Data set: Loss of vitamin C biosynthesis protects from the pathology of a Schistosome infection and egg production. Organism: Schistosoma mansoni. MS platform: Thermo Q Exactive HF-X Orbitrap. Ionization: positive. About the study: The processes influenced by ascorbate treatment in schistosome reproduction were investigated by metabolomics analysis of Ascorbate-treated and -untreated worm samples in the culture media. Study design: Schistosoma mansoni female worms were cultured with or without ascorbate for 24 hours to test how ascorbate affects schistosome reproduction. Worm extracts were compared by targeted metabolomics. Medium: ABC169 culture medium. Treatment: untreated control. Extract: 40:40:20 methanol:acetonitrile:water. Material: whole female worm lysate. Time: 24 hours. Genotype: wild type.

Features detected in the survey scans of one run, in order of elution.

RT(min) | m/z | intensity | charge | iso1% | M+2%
1.14 | 103.075 | 2.4e6 | - | - | -
1.14 | 86.950 | 2.3e6 | - | - | -
1.14 | 151.111 | 2.0e6 | - | - | -
1.14 | 463.249 | 2.0e6 | - | - | -
1.14 | 380.336 | 1.9e6 | - | - | -
1.14 | 346.221 | 1.8e6 | - | - | -
1.14 | 488.248 | 1.7e6 | - | - | -
1.14 | 828.550 | 1.7e6 | - | - | -
1.14 | 175.111 | 1.6e6 | - | - | -
1.14 | 239.163 | 1.6e6 | - | - | -
1.14 | 246.169 | 1.6e6 | - | - | -
1.14 | 225.148 | 1.5e6 | - | - | -
1.14 | 149.095 | 1.5e6 | - | - | -
1.14 | 125.059 | 1.5e6 | - | - | -
1.14 | 165.091 | 1.4e6 | - | - | -
1.14 | 73.065 | 1.4e6 | - | - | -
1.14 | 336.309 | 1.3e6 | - | - | -
1.14 | 468.440 | 1.3e6 | - | - | -
1.14 | 390.247 | 1.2e6 | - | - | -
1.14 | 144.982 | 1.1e6 | - | - | -
1.14 | 300.470 | 1.1e6 | - | - | -
1.14 | 485.320 | 9.5e5 | - | - | -
1.14 | 267.158 | 9.3e5 | - | - | -
1.16 | 496.419 | 2.5e6 | - | - | -
1.16 | 141.091 | 2.0e6 | - | - | -
1.16 | 792.588 | 1.9e6 | - | - | -
1.16 | 220.205 | 1.8e6 | - | - | -
1.16 | 672.524 | 1.8e6 | - | - | -
1.16 | 274.164 | 1.7e6 | - | - | -
1.16 | 766.572 | 1.6e6 | - | - | -
1.16 | 820.582 | 1.5e6 | - | - | -
1.16 | 499.372 | 1.5e6 | - | - | -
1.16 | 224.185 | 1.4e6 | - | - | -
1.16 | 358.185 | 1.2e6 | - | - | -
1.16 | 227.163 | 1.1e6 | - | - | -
1.16 | 590.424 | 9.1e5 | - | - | -
1.17 | 794.567 | 2.7e6 | 1 | 63 | -
1.17 | 243.684 | 2.3e6 | - | - | -
1.17 | 792.551 | 2.1e6 | - | - | -
1.17 | 420.201 | 1.9e6 | - | - | -
